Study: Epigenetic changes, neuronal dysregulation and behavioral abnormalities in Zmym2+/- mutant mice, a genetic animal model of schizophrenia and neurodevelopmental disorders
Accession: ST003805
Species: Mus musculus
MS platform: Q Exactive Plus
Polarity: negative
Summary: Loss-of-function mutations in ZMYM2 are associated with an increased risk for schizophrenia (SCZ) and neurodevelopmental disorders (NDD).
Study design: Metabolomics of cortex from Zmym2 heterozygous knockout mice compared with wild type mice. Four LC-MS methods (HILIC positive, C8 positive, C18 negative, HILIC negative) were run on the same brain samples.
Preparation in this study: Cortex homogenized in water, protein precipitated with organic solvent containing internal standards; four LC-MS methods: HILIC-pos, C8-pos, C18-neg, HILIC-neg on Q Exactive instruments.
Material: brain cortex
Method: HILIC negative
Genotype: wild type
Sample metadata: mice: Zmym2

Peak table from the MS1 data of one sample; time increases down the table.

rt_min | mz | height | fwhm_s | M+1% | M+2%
1.66 | 94.981 | 5.9e5 | 2 | - | -
1.66 | 129.019 | 4.5e5 | 3 | - | -
1.66 | 123.056 | 2.8e5 | 10 | 9 | -
1.66 | 100.934 | 2.8e5 | 16 | - | -
1.66 | 147.066 | 2.2e5 | 13 | - | -
1.66 | 75.009 | 2.2e5 | 3 | - | -
1.67 | 71.014 | 1.2e6 | 4 | - | -
1.67 | 223.083 | 3.1e5 | 11 | - | -
1.67 | 122.025 | 2.3e5 | 3 | - | -
1.67 | 124.040 | 1.6e5 | 3 | - | -
1.67 | 223.028 | 2.7e5 | 10 | - | -
1.68 | 95.996 | 3.0e5 | 1 | - | -
1.68 | 148.063 | 1.5e5 | 8 | - | -
1.69 | 75.009 | 2.1e5 | 2 | - | -
1.69 | 101.024 | 9.7e5 | 3 | - | -
1.69 | 256.060 | 3.0e5 | 28 | - | -
1.69 | 122.025 | 2.9e5 | 1 | - | -
1.69 | 223.102 | 1.7e5 | 17 | - | -
1.70 | 117.056 | 3.0e5 | 16 | - | -
1.70 | 130.944 | 1.9e5 | 6 | - | -
1.70 | 89.024 | 1.4e6 | 4 | - | -
1.71 | 243.075 | 3.7e5 | 4 | - | -
1.71 | 129.019 | 3.4e5 | 5 | - | -
1.71 | 149.995 | 1.4e5 | 84 | - | -
1.72 | 100.040 | 2.3e5 | 18 | - | -
1.72 | 148.063 | 1.4e5 | 5 | - | -
1.73 | 73.029 | 3.4e5 | 2 | - | -
1.73 | 75.009 | 1.9e5 | 3 | - | -
1.73 | 105.046 | 1.3e5 | 13 | - | -
1.73 | 97.988 | 8.7e5 | 2 | - | -
1.73 | 124.040 | 2.8e5 | 4 | - | -
1.73 | 122.976 | 1.3e5 | 12 | - | -
1.73 | 258.056 | 1.2e5 | 13 | - | -
1.74 | 101.024 | 1.1e6 | 2 | - | -
1.74 | 143.046 | 3.1e5 | 17 | - | -
1.74 | 137.036 | 2.0e5 | 9 | - | -
1.75 | 90.986 | 6.2e5 | 7 | - | -
1.75 | 123.056 | 2.9e5 | 5 | - | -
1.75 | 87.045 | 1.3e5 | 14 | - | -
1.75 | 134.047 | 1.3e6 | 16 | 7 | -
